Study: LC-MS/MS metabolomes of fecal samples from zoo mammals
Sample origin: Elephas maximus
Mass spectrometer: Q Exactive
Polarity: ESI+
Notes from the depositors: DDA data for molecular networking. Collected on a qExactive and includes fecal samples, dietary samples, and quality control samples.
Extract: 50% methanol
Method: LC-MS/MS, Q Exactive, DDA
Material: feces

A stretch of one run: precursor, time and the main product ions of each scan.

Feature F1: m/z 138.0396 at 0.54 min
# small peaks
60.958 / 90.948 / 97.991 / 100.024 / 103.024 / 120.980 / 128.951
# mid-size peaks
102.970 / 115.024 / 133.035
# big peaks
56.965 / 84.960

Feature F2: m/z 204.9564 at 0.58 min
# small peaks
163.027
# big peaks
90.977 / 186.912

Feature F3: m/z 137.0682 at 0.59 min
# small peaks
55.005 / 88.997 / 90.948 / 96.922 / 109.065 / 128.076
# mid-size peaks
119.008
# big peaks
62.982 / 104.992 / 137.068

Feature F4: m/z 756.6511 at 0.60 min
# small peaks
196.865 / 212.839 / 222.868 / 254.824 / 302.829
# mid-size peaks
80.948 / 82.945 / 98.919 / 114.893 / 198.863 / 206.894 / 208.891 / 256.821 / 258.817 / 270.797 / 272.794
# big peaks
96.922 / 112.896

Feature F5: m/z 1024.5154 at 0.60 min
# small peaks
82.945 / 116.891 / 196.865 / 198.863 / 258.818 / 314.779 / 374.733 / 432.695 / 874.562
# mid-size peaks
80.948 / 98.919 / 114.893 / 254.823 / 256.821 / 372.738 / 430.695
# big peaks
96.922 / 112.896

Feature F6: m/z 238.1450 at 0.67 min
# small peaks
89.940 / 90.948 / 107.950 / 125.961 / 131.950 / 133.966 / 135.946 / 145.966 / 147.982 / 165.992 / 179.972 / 189.992 / 208.003
# mid-size peaks
149.961 / 151.977 / 163.977 / 164.984
# big peaks
177.992

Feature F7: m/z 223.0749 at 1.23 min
# small peaks
89.059 / 107.085 / 123.023 / 137.039 / 152.940 / 173.039 / 177.007 / 205.038
# mid-size peaks
131.001 / 135.023 / 153.034 / 164.985 / 167.023 / 167.049 / 182.950
# big peaks
149.012 / 149.039 / 223.075

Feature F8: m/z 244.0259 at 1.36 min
# small peaks
116.963 / 134.974 / 146.974 / 158.981 / 187.008 / 191.000 / 202.970 / 214.941 / 218.995 / 223.075 / 244.026
# mid-size peaks
164.984 / 203.000
# big peaks
221.010

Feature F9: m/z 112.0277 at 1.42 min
# small peaks
57.034 / 90.015 / 99.020 / 112.028
# mid-size peaks
56.965 / 75.010
# big peaks
84.015 / 93.020

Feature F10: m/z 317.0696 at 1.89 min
# small peaks
163.028 / 168.997 / 187.008 / 225.023 / 235.026 / 242.038 / 269.050
# mid-size peaks
219.054 / 237.064 / 317.071
# big peaks
243.034

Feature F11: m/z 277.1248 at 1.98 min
# small peaks
57.070 / 144.959 / 146.824 / 164.985 / 191.000 / 203.001 / 221.010 / 234.019 / 235.026 / 236.030 / 259.075 / 259.108
# mid-size peaks
235.169
# big peaks
277.125

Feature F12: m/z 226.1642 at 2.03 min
# small peaks
81.070 / 95.086 / 126.054 / 152.070 / 152.987 / 166.058 / 170.996 / 180.066 / 202.958 / 207.113 / 208.059 / 208.097 / 223.075
# mid-size peaks
143.919 / 161.930 / 164.984 / 197.012
# big peaks
184.948

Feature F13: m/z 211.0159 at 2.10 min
# small peaks
88.968 / 111.984 / 113.964 / 123.023 / 128.963 / 135.023 / 136.027 / 152.070 / 153.034 / 174.042 / 188.000 / 193.097
# mid-size peaks
164.984
# big peaks
146.974 / 169.990

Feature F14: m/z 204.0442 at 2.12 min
# small peaks
81.000 / 86.060 / 121.957 / 129.055 / 133.008 / 139.982 / 140.070 / 151.018 / 162.031 / 168.065
# mid-size peaks
145.007
# big peaks
163.018 / 181.029

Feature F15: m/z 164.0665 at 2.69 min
# small peaks
89.060 / 97.008 / 123.040 / 131.001 / 132.050 / 139.968 / 139.982 / 141.051 / 145.008 / 151.018
# mid-size peaks
82.014 / 105.033 / 115.087 / 118.035 / 121.958 / 123.955 / 149.012
# big peaks
100.024

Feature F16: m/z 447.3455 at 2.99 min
# mid-size peaks
112.075
# big peaks
72.081 / 84.081 / 86.096 / 115.086 / 130.086 / 314.137 / 365.841

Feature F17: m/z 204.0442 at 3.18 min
# small peaks
97.008 / 125.002 / 133.007 / 139.968 / 139.982 / 151.018 / 162.031 / 186.034
# mid-size peaks
121.958 / 145.008
# big peaks
163.018 / 181.029

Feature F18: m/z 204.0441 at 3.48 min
# small peaks
133.007 / 139.968 / 139.982 / 151.018 / 162.031 / 186.034 / 204.044
# mid-size peaks
121.958 / 145.007
# big peaks
163.018 / 181.029

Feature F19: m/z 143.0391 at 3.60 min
# small peaks
56.965 / 60.958 / 70.013 / 78.997 / 97.065 / 97.101 / 102.013 / 143.040
# mid-size peaks
88.023 / 97.008
# big peaks
79.018 / 120.024

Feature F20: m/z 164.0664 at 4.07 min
# small peaks
105.033 / 121.958 / 123.955 / 131.002 / 132.049 / 141.051 / 149.012
# mid-size peaks
82.014 / 115.087 / 118.035 / 123.040
# big peaks
100.024

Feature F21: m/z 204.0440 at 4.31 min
# small peaks
97.007 / 133.008 / 139.970 / 139.981 / 151.018 / 162.031 / 186.034 / 192.115 / 204.044
# mid-size peaks
121.958 / 145.008
# big peaks
163.018 / 181.029

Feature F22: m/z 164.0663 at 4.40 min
# small peaks
56.965 / 105.033 / 121.958 / 123.955 / 131.002 / 132.049 / 141.051
# mid-size peaks
82.014 / 115.087 / 118.035 / 123.040 / 149.012
# big peaks
100.024

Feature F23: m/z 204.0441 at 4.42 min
# small peaks
97.008 / 133.008 / 139.969 / 139.982 / 151.018 / 162.031 / 186.034 / 192.116 / 204.044
# mid-size peaks
121.958 / 145.008
# big peaks
163.018 / 181.029

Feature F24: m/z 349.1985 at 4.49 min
# small peaks
93.070 / 95.085 / 121.101 / 123.081 / 133.101 / 149.096 / 199.015 / 224.870 / 229.196 / 235.129 / 239.179 / 263.061
# mid-size peaks
331.188
# big peaks
257.190 / 285.185 / 303.195 / 349.199

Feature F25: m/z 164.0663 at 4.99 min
# small peaks
105.033 / 121.958 / 123.955 / 131.001 / 132.049 / 141.051
# mid-size peaks
82.014 / 115.087 / 118.035 / 123.040 / 149.012
# big peaks
100.024

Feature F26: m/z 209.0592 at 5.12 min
# small peaks
117.959 / 120.981 / 125.953 / 126.989 / 133.008 / 149.060 / 161.039 / 167.013 / 191.049
# mid-size peaks
102.970 / 123.023 / 125.986 / 143.997 / 153.034 / 173.039
# big peaks
84.960 / 135.023 / 209.060

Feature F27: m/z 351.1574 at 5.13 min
# small peaks
310.132 / 328.142 / 333.203
# mid-size peaks
101.060 / 269.105
# big peaks
287.116 / 305.127

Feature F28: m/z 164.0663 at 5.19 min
# small peaks
105.033 / 121.958 / 123.955 / 131.001 / 132.049 / 141.051 / 149.012
# mid-size peaks
82.014 / 115.087 / 118.035 / 123.040
# big peaks
100.024

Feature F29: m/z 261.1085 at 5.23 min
# small peaks
88.076 / 97.101 / 102.055 / 113.071 / 116.071 / 133.953 / 149.012 / 154.942 / 167.023 / 172.953 / 186.986 / 201.071
# big peaks
261.109

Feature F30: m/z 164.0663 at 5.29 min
# small peaks
105.033 / 121.958 / 123.955 / 131.001 / 132.049 / 141.051
# mid-size peaks
82.014 / 115.087 / 118.035 / 123.040 / 149.012
# big peaks
100.024

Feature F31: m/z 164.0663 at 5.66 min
# small peaks
105.033 / 121.958 / 123.955 / 131.002 / 132.050 / 141.051 / 149.012
# mid-size peaks
82.014 / 115.087 / 118.035 / 123.040
# big peaks
100.024

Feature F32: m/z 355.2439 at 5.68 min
# small peaks
84.960 / 86.096 / 100.112 / 129.975 / 200.043 / 218.050 / 235.060 / 240.065 / 240.877 / 258.862 / 276.872 / 308.870 / 309.900 / 326.910
# mid-size peaks
199.039 / 308.900
# big peaks
217.049 / 355.245

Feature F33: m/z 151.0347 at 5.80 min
# small peaks
82.014 / 86.993 / 105.003 / 113.964 / 117.061 / 119.036
# mid-size peaks
88.004 / 96.020 / 97.009 / 100.024 / 108.056 / 109.959 / 111.020 / 118.035 / 146.030
# big peaks
113.071 / 119.063 / 128.019

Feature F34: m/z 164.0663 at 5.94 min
# small peaks
56.965 / 105.034 / 121.958 / 123.955 / 131.001 / 132.049 / 141.051
# mid-size peaks
82.014 / 115.087 / 118.035 / 123.040 / 149.012
# big peaks
100.024

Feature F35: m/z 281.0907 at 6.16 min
# small peaks
102.970 / 189.055
# mid-size peaks
84.960 / 199.039 / 235.060 / 240.065
# big peaks
217.049

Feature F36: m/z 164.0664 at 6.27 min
# small peaks
105.033 / 121.958 / 123.955 / 131.002 / 141.051 / 149.012
# mid-size peaks
82.014 / 115.087 / 118.035 / 123.040
# big peaks
100.024

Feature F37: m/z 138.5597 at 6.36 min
# small peaks
55.935 / 84.015 / 97.991 / 104.036 / 112.991 / 113.964 / 116.002 / 121.040 / 128.951 / 131.002
# mid-size peaks
113.042
# big peaks
56.965

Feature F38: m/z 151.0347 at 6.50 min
# small peaks
105.026 / 109.959 / 110.009 / 117.061 / 138.980
# mid-size peaks
82.014 / 87.004 / 88.004 / 96.021 / 97.009 / 100.024 / 115.964 / 118.035
# big peaks
108.056 / 111.020 / 113.071 / 119.063 / 128.019

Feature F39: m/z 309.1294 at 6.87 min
# small peaks
80.948 / 95.085 / 96.042 / 97.101 / 144.066 / 149.133 / 192.911 / 203.895 / 239.917 / 243.920 / 247.887 / 298.257
# mid-size peaks
137.069 / 202.896 / 221.907 / 238.917
# big peaks
220.906 / 309.130

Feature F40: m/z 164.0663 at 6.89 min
# small peaks
105.033 / 121.958 / 123.955 / 131.002 / 132.049 / 141.051 / 149.012
# mid-size peaks
82.014 / 115.087 / 118.035 / 123.040
# big peaks
100.024

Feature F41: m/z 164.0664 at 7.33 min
# small peaks
106.037 / 141.051 / 149.012
# mid-size peaks
82.014 / 105.034 / 115.087 / 118.035 / 123.040
# big peaks
100.024

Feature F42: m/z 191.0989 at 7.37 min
# small peaks
74.916 / 100.024 / 108.905 / 110.866 / 121.102 / 126.972 / 144.983 / 146.030 / 149.932 / 151.035
# mid-size peaks
128.019 / 140.951 / 149.023 / 149.953 / 167.963
# big peaks
105.963

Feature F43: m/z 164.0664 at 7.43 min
# small peaks
105.033 / 121.958 / 141.051 / 149.012
# mid-size peaks
82.014 / 115.086 / 118.035 / 123.040
# big peaks
100.024

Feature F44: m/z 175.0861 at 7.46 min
# small peaks
132.081 / 133.930 / 134.061 / 143.066 / 164.079
# mid-size peaks
151.941 / 161.076
# big peaks
152.071

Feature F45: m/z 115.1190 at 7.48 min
# mid-size peaks
56.050
# big peaks
58.065 / 87.092

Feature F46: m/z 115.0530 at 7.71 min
# mid-size peaks
56.050
# big peaks
58.065 / 87.092

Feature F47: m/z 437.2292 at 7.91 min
# small peaks
170.995 / 285.099 / 372.191
# mid-size peaks
185.011 / 189.006 / 203.021 / 243.052 / 257.068 / 284.091 / 289.094 / 297.099 / 299.115 / 312.111 / 355.181 / 396.205
# big peaks
215.057 / 271.083 / 373.188

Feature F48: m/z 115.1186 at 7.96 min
# mid-size peaks
56.050
# big peaks
58.065 / 87.092

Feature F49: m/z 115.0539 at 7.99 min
# mid-size peaks
56.050
# big peaks
58.065 / 87.092

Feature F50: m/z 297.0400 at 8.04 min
# small peaks
205.027 / 212.048 / 228.043 / 229.026 / 230.034 / 251.036
# mid-size peaks
187.016 / 189.032 / 201.072 / 228.020 / 256.037 / 274.025
# big peaks
113.071 / 171.021 / 215.011 / 233.022

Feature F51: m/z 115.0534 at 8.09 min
# mid-size peaks
56.050
# big peaks
58.065 / 87.092

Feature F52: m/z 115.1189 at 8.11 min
# mid-size peaks
56.050
# big peaks
58.065 / 87.092

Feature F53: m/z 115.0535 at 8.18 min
# mid-size peaks
56.050
# big peaks
58.065 / 87.092

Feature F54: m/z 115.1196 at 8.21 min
# mid-size peaks
56.050
# big peaks
58.065 / 87.092

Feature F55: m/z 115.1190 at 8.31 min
# mid-size peaks
56.050
# big peaks
58.065 / 87.092

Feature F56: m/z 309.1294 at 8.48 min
# small peaks
184.889
# mid-size peaks
90.977 / 268.264
# big peaks
309.131

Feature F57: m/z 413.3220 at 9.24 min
# small peaks
60.049 / 117.875 / 137.956 / 261.221
# mid-size peaks
371.162 / 372.166
# big peaks
413.324

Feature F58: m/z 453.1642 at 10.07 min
# small peaks
83.076 / 100.968 / 107.965 / 184.895 / 217.117 / 394.747
# mid-size peaks
90.977
# big peaks
371.163 / 385.178

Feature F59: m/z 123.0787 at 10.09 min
# small peaks
81.045 / 123.079
# big peaks
82.053

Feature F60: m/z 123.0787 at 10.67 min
# small peaks
81.045 / 123.080
# big peaks
82.052
